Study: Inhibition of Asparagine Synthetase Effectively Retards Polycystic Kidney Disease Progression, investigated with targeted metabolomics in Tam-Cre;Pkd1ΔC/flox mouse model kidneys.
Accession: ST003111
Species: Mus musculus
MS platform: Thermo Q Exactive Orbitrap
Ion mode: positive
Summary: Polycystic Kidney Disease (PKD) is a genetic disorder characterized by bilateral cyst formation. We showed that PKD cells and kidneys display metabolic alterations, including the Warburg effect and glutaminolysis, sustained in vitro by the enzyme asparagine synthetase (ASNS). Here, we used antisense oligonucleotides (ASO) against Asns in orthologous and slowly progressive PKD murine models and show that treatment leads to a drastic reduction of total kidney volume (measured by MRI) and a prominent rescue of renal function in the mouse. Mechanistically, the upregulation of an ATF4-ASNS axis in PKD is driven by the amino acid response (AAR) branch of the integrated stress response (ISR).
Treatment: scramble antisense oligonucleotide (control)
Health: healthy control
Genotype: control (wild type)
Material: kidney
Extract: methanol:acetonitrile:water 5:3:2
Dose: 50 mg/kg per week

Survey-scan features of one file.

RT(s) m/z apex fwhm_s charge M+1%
120 444.764 3.1e5 9 2 66
120 151.112 2.8e5 2 - -
120 400.765 2.8e5 7 - -
120 478.329 2.2e5 9 1 38
120 436.766 2.2e5 8 - -
120 410.290 2.0e5 1 - -
120 275.633 1.9e5 2 - -
120 409.743 1.8e5 9 - -
120 422.761 1.4e5 9 2 76
120 295.149 1.4e5 2 - -
120 297.242 1.2e5 14 - -
120 141.091 1.1e5 3 - -
120 526.293 9.8e4 7 - -
120 406.241 8.1e4 5 - -
120 546.356 9.9e5 2 1 32
120 368.279 5.9e5 1 1 23
120 388.306 3.6e5 1 - -
120 186.131 3.1e5 9 - -
120 300.641 2.1e5 1 - -
120 502.293 2.0e5 13 - -
120 84.510 1.6e5 4 - -
120 184.073 1.6e5 8 - -
120 566.382 1.3e5 12 - -
120 689.559 1.1e5 13 - -
120 799.544 1.0e5 3 - -
120 822.536 9.6e4 5 - -
120 666.415 9.2e4 2 - -
120 786.539 8.5e4 8 1 79
120 394.242 8.5e4 7 - -
120 430.251 8.2e4 8 - -
121 200.237 2.1e5 1 - -
121 293.196 1.3e5 1 - -
121 798.535 8.7e4 8 - -
121 199.131 8.0e4 2 - -
121 344.279 1.6e6 1 1 19
121 346.310 3.1e5 6 1 30
121 258.279 1.0e5 1 - -
121 802.539 9.7e4 5 - -
121 797.529 9.2e4 8 - -
121 227.200 8.8e4 2 - -
121 775.042 8.5e4 2 2 95
121 675.544 8.1e4 9 - -
121 443.233 6.2e5 1 - -
121 508.376 3.3e5 3 1 30
121 440.313 1.7e5 2 - -
121 89.843 8.3e4 3 - -
121 824.046 7.6e4 4 - -
121 298.274 1.2e6 1 1 19
121 423.289 5.6e5 1 1 22
121 345.206 3.4e5 1 - -
121 244.137 3.2e5 2 - -
121 280.263 2.4e5 1 - -
121 805.556 2.1e5 14 - -
121 351.283 1.5e5 8 - -
121 566.345 1.4e5 4 - -
121 78.287 1.2e5 12 - -
121 143.107 9.3e4 4 - -
121 357.301 9.1e4 5 - -
121 778.574 9.0e4 6 - -
121 799.038 8.2e4 3 - -
122 343.286 1.5e6 11 2 49
122 130.522 3.0e5 14 - -
122 731.607 2.4e5 11 - -
122 84.510 2.1e5 1 - -
122 359.149 1.4e5 1 - -
122 376.175 1.2e5 1 - -
122 480.345 1.1e5 2 - -
122 730.538 1.1e5 7 1 71
122 831.572 1.0e5 14 - -
122 87.177 8.6e4 4 - -
122 377.228 8.6e4 3 - -
122 90.055 8.3e4 7 - -
122 701.559 1.4e6 12 1 45
122 214.253 4.9e5 2 - -
122 733.558 3.9e5 12 - -
122 214.180 3.0e5 2 - -
122 414.321 2.2e5 2 - -
122 258.206 1.9e5 2 - -
122 442.337 1.7e5 2 - -
122 813.685 1.6e5 12 - -
122 725.557 1.5e5 13 1 37
122 810.536 1.2e5 3 - -
122 209.154 1.1e5 3 - -
122 754.538 1.0e5 5 - -
122 782.032 9.7e4 6 - -
122 243.159 9.3e4 1 - -
122 169.086 7.8e4 5 - -
122 311.222 7.8e4 4 - -
122 276.269 7.3e5 1 1 23
122 223.988 5.6e5 22 1 9
122 84.286 3.9e5 9 - -
122 240.232 3.5e5 1 - -
122 342.278 2.8e5 11 2 50
122 272.295 2.6e5 1 - -
122 394.295 2.1e5 2 - -
122 706.539 2.0e5 14 - -
122 352.793 2.0e5 11 - -
122 365.278 2.0e5 2 - -
122 227.164 1.6e5 2 - -
122 99.081 1.0e5 3 - -
